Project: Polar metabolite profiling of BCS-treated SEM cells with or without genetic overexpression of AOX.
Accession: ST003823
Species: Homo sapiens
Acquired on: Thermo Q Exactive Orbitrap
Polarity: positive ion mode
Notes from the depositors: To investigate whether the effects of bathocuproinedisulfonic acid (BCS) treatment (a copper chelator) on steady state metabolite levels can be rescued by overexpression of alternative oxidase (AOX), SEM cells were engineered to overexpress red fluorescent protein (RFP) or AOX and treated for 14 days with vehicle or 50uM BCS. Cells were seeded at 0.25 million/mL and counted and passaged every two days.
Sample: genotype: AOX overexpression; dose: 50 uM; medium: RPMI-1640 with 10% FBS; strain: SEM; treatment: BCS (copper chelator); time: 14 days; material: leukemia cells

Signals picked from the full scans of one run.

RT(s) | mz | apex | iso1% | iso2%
47 | 171.149 | 8.1e5 | - | -
62 | 171.149 | 8.6e5 | - | -
70 | 171.149 | 8.5e5 | - | -
103 | 838.548 | 2.2e6 | 44 | -
103 | 577.515 | 1.9e6 | 36 | -
103 | 840.563 | 1.5e6 | 50 | 24
103 | 605.547 | 1.5e6 | 49 | -
103 | 812.537 | 1.4e6 | 45 | -
103 | 385.271 | 1.3e6 | 26 | -
103 | 884.535 | 9.0e5 | 87 | -
103 | 794.588 | 7.8e5 | - | -
103 | 886.547 | 7.1e5 | - | -
104 | 790.552 | 7.8e6 | 47 | 28
104 | 904.583 | 7.4e6 | 54 | 21
104 | 627.529 | 5.9e6 | 47 | 14
104 | 887.555 | 2.7e6 | 53 | 22
104 | 836.532 | 1.7e6 | 49 | -
104 | 788.536 | 1.4e6 | 49 | -
104 | 902.567 | 1.2e6 | 50 | -
104 | 762.519 | 1.0e6 | 50 | 42
104 | 625.513 | 9.8e5 | 40 | -
104 | 814.552 | 8.4e5 | 50 | -
104 | 603.532 | 6.7e5 | 42 | -
106 | 674.278 | 6.5e6 | 32 | -
106 | 885.358 | 2.8e6 | 43 | 13
106 | 902.386 | 2.8e6 | 58 | 18
106 | 654.327 | 2.5e6 | 29 | -
106 | 538.518 | 1.9e6 | 33 | -
106 | 84.507 | 1.6e6 | - | -
106 | 663.449 | 1.6e6 | 43 | 14
106 | 658.286 | 1.4e6 | 38 | -
106 | 691.305 | 1.4e6 | - | -
106 | 672.267 | 1.3e6 | 23 | -
106 | 680.472 | 1.0e6 | 33 | -
106 | 869.363 | 9.3e5 | 59 | -
106 | 637.300 | 8.1e5 | 35 | -
106 | 520.507 | 7.7e5 | 32 | -
106 | 742.532 | 7.5e5 | 42 | -
106 | 87.509 | 6.9e5 | - | -
106 | 776.546 | 6.9e5 | 72 | -
